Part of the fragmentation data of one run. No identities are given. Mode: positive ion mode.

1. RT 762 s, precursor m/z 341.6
291.5 100
263.5 89
69.1 88
97.2 70
155.3 70
83.2 46
109.2 44
95.2 38
327.6 34
137.2 33
111.2 31
179.3 31
281.5 24
123.2 23
121.2 22
245.5 22
341.7 17

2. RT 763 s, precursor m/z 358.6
309.5 100
263.5 82
327.6 81
69.1 79
291.5 76
155.3 61
97.2 58
281.5 53
109.2 37
95.2 35
83.2 35
137.2 33
294.5 29
111.2 27
341.6 27
81.2 27
358.7 13

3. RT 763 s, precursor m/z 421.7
421.7 100
421.7 19
95.2 8
109.2 8
309.5 7
107.2 6
121.2 6
105.2 6
277.5 5
71.2 5
89.1 5
69.1 5
151.3 5
173.5 5
389.7 5
224.4 4
173.5 4
133.2 4
179.3 4
390.7 2
385.7 2

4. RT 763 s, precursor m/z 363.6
363.6 100
89.1 34
173.5 20
195.3 17
133.2 16
213.4 14
109.2 14
95.2 13
151.2 12
69.1 10
363.6 10
331.6 10
81.2 9
71.2 9
83.2 8
289.5 8
363.4 6
363.7 5
183.1 3

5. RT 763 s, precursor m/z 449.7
449.7 100
449.8 20
123.2 7
109.2 7
271.5 7
401.6 6
95.2 5
133.2 5
135.3 5
285.5 5
151.3 4
137.2 4
433.7 4
69.1 4
123.2 4
73.1 4
121.2 4
159.3 4
81.2 4
417.7 4
433.7 4
431.7 3
401.7 3
146.8 3

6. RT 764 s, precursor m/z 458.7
236.3 100
440.7 99
441.7 31
222.3 30
458.7 24
191.4 20
109.2 16
95.2 14
380.6 14
149.3 13
205.4 10
135.3 10
237.3 10
377.6 9
119.2 9
409.7 9
315.5 8
121.2 8
163.3 8
362.6 7
192.3 7
123.2 6
81.2 6
391.7 5
426.7 5
441.8 4
208.3 4
458.7 3
405.7 3
254.3 3
223.3 3

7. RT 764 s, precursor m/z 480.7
480.7 100
480.8 16
173.5 8
480.8 8
89.1 7
163.2 6
95.2 6
404.6 6
109.2 5
275.3 5
121.2 5
123.2 5
133.2 5
445.7 5
283.5 5
69.1 5
420.6 5
439.7 5
119.2 4
183.3 4
105.2 4
173.5 4
463.8 4
215.2 4
431.7 4
431.7 3
445.8 3
413.7 3
463.7 3

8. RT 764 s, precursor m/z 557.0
371.6 100
89.1 90
133.2 85
372.6 26
557.0 25
177.3 25
130.2 9
134.2 6
283.5 6
327.5 6
221.4 4
90.2 4
540.0 4
87.1 3
173.5 3
239.4 2
178.3 2
541.0 2
131.2 2
557.0 1

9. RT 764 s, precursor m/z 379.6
379.6 100
195.3 38
89.1 18
133.2 14
173.5 8
363.7 6
95.2 6
347.6 6
379.6 5
109.2 5
81.2 4
250.3 4
379.7 4
69.1 4
71.2 4
123.2 4
121.2 3
361.6 3
361.7 2
332.8 2

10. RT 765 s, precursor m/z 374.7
293.5 100
311.5 80
325.6 34
294.5 18
275.5 16
265.5 15
312.5 15
223.4 15
326.6 8
95.2 7
279.5 7
247.5 7
297.5 6
121.2 6
81.2 5
109.2 5

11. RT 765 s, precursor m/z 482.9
283.5 100
89.1 73
133.2 58
177.3 21
465.8 15
284.5 14
173.5 8
170.3 7
87.1 7
482.9 6
95.2 6
195.3 6
130.2 5
466.8 5
109.2 5
134.2 5
71.2 5
123.2 5
107.2 4
465.7 4
465.8 2
482.8 2
448.8 2
451.7 2

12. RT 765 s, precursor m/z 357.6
307.5 100
293.5 63
311.5 40
289.5 39
95.2 38
309.5 29
81.2 28
109.2 26
135.3 26
291.5 26
121.2 25
279.5 24
275.5 24
69.1 23
308.5 22
339.6 21

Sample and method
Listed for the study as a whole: Synechococcus, environmental samples
Acquired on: Orbitrap ID-X
Study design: Interlaboratory comparison of LC-MS analysis of marine dissolved organic matter and algal extracts. Samples include algal extracts (A), a mixture (M), and dilutions/mixtures thereof, with blanks and QC mixes measured in triplicate in positive mode.
Sample: method: Orbitrap ID-X, positive mode, MS2; extract: PPL solid-phase extraction
Title: DOM Interlab-LCMS 2021 - lab13
